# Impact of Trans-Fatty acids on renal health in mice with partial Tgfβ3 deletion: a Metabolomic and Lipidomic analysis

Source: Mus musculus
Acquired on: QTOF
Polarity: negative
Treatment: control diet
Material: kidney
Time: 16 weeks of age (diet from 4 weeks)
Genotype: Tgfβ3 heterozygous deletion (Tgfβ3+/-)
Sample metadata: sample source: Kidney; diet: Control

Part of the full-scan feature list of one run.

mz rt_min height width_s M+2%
279.037 0.73 1.5e4 4 -
132.030 0.73 1.5e4 9 -
111.019 0.73 1.5e4 6 -
94.924 0.73 1.3e4 5 -
293.042 0.73 1.3e4 4 -
139.984 0.73 1.2e4 6 -
183.962 0.73 1.2e4 5 -
250.993 0.73 1.1e4 5 -
325.031 0.73 1.1e4 4 -
414.070 0.73 8.7e3 5 -
179.055 0.73 7.3e3 9 -
356.006 0.73 7.1e3 5 -
59.014 0.73 6.9e3 7 -
418.000 0.73 6.8e3 4 -
92.025 0.73 6.5e3 8 -
101.024 0.73 6.5e3 7 -
377.085 0.73 5.8e3 4 -
124.007 0.75 1.3e6 6 4
160.842 0.75 1.2e6 5 -
162.839 0.75 1.1e6 5 -
197.808 0.75 7.4e5 5 -
195.811 0.75 6.2e5 5 -
199.805 0.75 3.6e5 5 -
164.835 0.75 3.4e5 5 -
360.071 0.75 1.0e5 10 3
195.050 0.75 1.0e5 12 -
193.035 0.75 9.0e4 6 -
271.003 0.75 8.8e4 5 9
151.025 0.75 7.0e4 6 3
128.034 0.75 4.9e4 8 -
286.978 0.75 3.6e4 5 16
193.814 0.75 3.0e4 4 -
166.832 0.75 3.0e4 5 -
161.841 0.75 2.4e4 5 -
214.048 0.75 2.3e4 10 -
113.024 0.75 2.2e4 6 -
163.839 0.75 2.1e4 4 -
108.019 0.75 1.9e4 7 -
332.018 0.75 1.8e4 5 -
198.807 0.75 1.4e4 4 -
196.810 0.75 1.1e4 4 -
249.021 0.75 9.2e3 4 -
245.043 0.75 9.1e3 8 -
507.068 0.75 8.8e3 5 -
485.086 0.75 7.5e3 5 -
336.061 0.75 7.3e3 6 -
106.980 0.75 7.2e3 6 -
433.976 0.75 7.1e3 4 -
165.835 0.75 6.7e3 4 -
146.081 0.75 6.2e3 10 -
429.091 0.75 5.7e3 6 -
185.021 0.76 3.2e5 9 -
381.110 0.76 6.2e4 6 -
218.103 0.76 3.0e4 8 -
292.071 0.76 1.9e4 6 -
172.991 0.76 1.7e4 7 -
93.034 0.76 1.7e4 8 -
168.041 0.76 1.3e4 10 -
347.992 0.76 8.5e3 7 -
294.067 0.76 6.0e3 8 -
199.037 0.76 5.9e3 9 -
242.080 0.78 1.6e5 9 -
125.872 0.78 9.5e4 6 -
127.869 0.78 6.9e4 6 -
337.045 0.78 6.5e4 6 3
89.024 0.78 2.4e4 7 -
152.995 0.78 2.1e4 9 -
200.880 0.78 1.7e4 6 -
309.886 0.78 1.3e4 6 -
129.866 0.78 1.2e4 6 -
311.883 0.78 9.2e3 6 -
279.090 0.78 7.4e3 9 -
123.877 0.78 6.7e3 6 -
273.037 0.80 9.1e4 11 -
187.041 0.80 3.6e4 5 -
273.909 0.80 2.0e4 7 31
115.020 0.80 1.5e4 5 -
442.125 0.80 1.5e4 7 -
346.127 0.80 1.0e4 7 -
231.031 0.80 7.6e3 6 -
110.985 0.81 1.2e5 12 -
133.013 0.81 1.8e4 12 -
115.003 0.81 1.0e4 14 -
293.068 0.81 6.7e3 6 -
237.846 0.81 6.7e3 4 -
121.029 0.81 6.7e3 9 -
78.959 0.83 3.8e4 14 -
955.972 0.83 2.2e4 15 33
171.006 0.83 7.1e3 15 -
412.168 0.85 2.3e4 5 37
376.191 0.85 7.9e3 5 -
562.223 0.85 6.0e3 5 -
368.088 0.86 2.8e4 10 5
354.072 0.86 2.8e4 11 -
302.101 0.86 2.4e4 14 -
243.027 0.86 8.6e3 16 -
96.969 0.88 1.0e5 16 -
300.049 0.88 2.1e4 14 -
327.217 0.88 1.0e4 6 -
329.233 0.90 1.2e4 13 -
126.996 0.91 2.8e4 5 31
259.022 0.95 7.4e3 25 -
556.269 0.95 6.1e3 15 -
431.265 1.01 7.4e3 9 -
343.249 1.03 1.9e4 9 3
293.178 1.03 9.8e3 7 -
151.897 1.03 6.1e3 63 -
269.123 1.08 8.7e3 7 -
289.088 1.15 7.3e3 14 -
540.274 1.15 6.5e3 15 -
309.208 1.16 2.3e4 7 -
311.223 1.18 7.5e4 10 -
252.984 1.18 6.5e3 4 -
283.138 1.18 6.0e3 7 -
335.223 1.31 1.0e4 16 -
982.990 1.33 7.4e3 175 -
417.229 1.36 1.9e4 7 6
269.213 1.36 7.5e3 7 -
265.149 1.40 5.4e5 6 4
96.961 1.40 4.4e4 15 -
295.228 1.41 9.9e3 6 -
297.154 1.48 4.7e4 6 5
309.175 1.56 1.0e5 6 -
293.212 1.58 2.0e4 8 -
666.062 1.60 1.6e5 13 13
279.164 1.61 9.1e3 7 -
664.065 1.61 7.2e3 13 -
295.228 1.63 5.8e4 7 3
353.201 1.65 6.4e4 6 5
255.233 1.66 8.9e3 6 -
397.227 1.70 3.2e4 7 -
311.170 1.73 1.7e5 7 4
319.228 1.73 1.5e4 12 5
441.253 1.73 1.4e4 6 7
485.280 1.75 6.9e3 6 10
297.244 1.88 1.8e4 12 -
293.180 1.93 8.6e4 6 4
421.227 1.96 5.8e3 7 -
329.030 1.98 6.1e3 146 -
555.273 2.00 8.4e3 7 10
507.274 2.01 1.7e4 7 7
450.263 2.05 1.2e4 7 7
325.185 2.08 1.9e5 8 5
476.279 2.15 1.9e4 6 8
327.233 2.15 1.4e4 6 -
612.331 2.16 2.4e4 8 -
303.233 2.16 2.1e4 6 -
544.268 2.16 8.9e3 11 7
568.266 2.16 7.2e3 8 -
500.280 2.18 1.9e5 6 4
564.332 2.20 4.0e4 9 -
588.331 2.20 3.2e4 8 -
337.206 2.21 2.8e4 7 -
362.237 2.23 8.2e3 8 -
571.289 2.26 6.0e3 8 -
592.266 2.28 6.6e3 8 -
524.280 2.30 2.1e5 7 4
500.280 2.33 1.8e5 7 -
476.279 2.33 2.4e4 7 -
381.232 2.35 1.7e4 7 7
452.279 2.38 2.4e4 7 4
504.310 2.40 6.1e3 10 -
680.378 2.41 6.6e3 16 -
483.273 2.43 2.3e4 8 5
425.258 2.43 8.7e3 7 -
712.404 2.45 6.3e3 19 -
339.201 2.50 9.4e4 8 5
509.289 2.50 1.3e4 9 -
608.355 2.53 6.4e3 10 -
736.139 2.55 6.0e4 14 16
568.326 2.56 1.4e4 8 7
720.409 2.56 7.4e3 19 -
656.379 2.58 4.7e4 9 8
624.352 2.58 1.6e4 10 18
526.294 2.60 7.8e3 10 -
452.280 2.61 1.8e5 8 3
496.269 2.61 2.4e4 14 -
670.394 2.61 2.1e4 9 10
582.342 2.61 1.8e4 8 8
255.233 2.61 1.4e4 11 -
638.368 2.63 1.4e4 10 -
540.333 2.66 5.3e5 10 4
480.310 2.66 7.1e4 10 4
608.320 2.66 1.3e4 11 -
592.303 2.66 1.1e4 8 -
685.253 2.66 7.1e3 12 16
1035.662 2.66 6.3e3 7 20
640.256 2.66 6.0e3 11 12
478.294 2.70 2.1e4 8 -
567.350 2.73 6.9e3 10 -
684.409 2.73 6.4e3 10 -
321.211 2.76 9.0e3 8 -
592.322 2.78 8.0e3 16 -
752.435 2.78 6.4e3 19 -
460.284 2.81 7.5e3 8 -
620.357 2.86 7.3e3 16 -
594.342 2.88 1.8e4 9 -
488.164 2.88 7.5e3 7 33
498.193 2.90 2.4e4 7 7
469.239 2.90 1.1e4 7 -
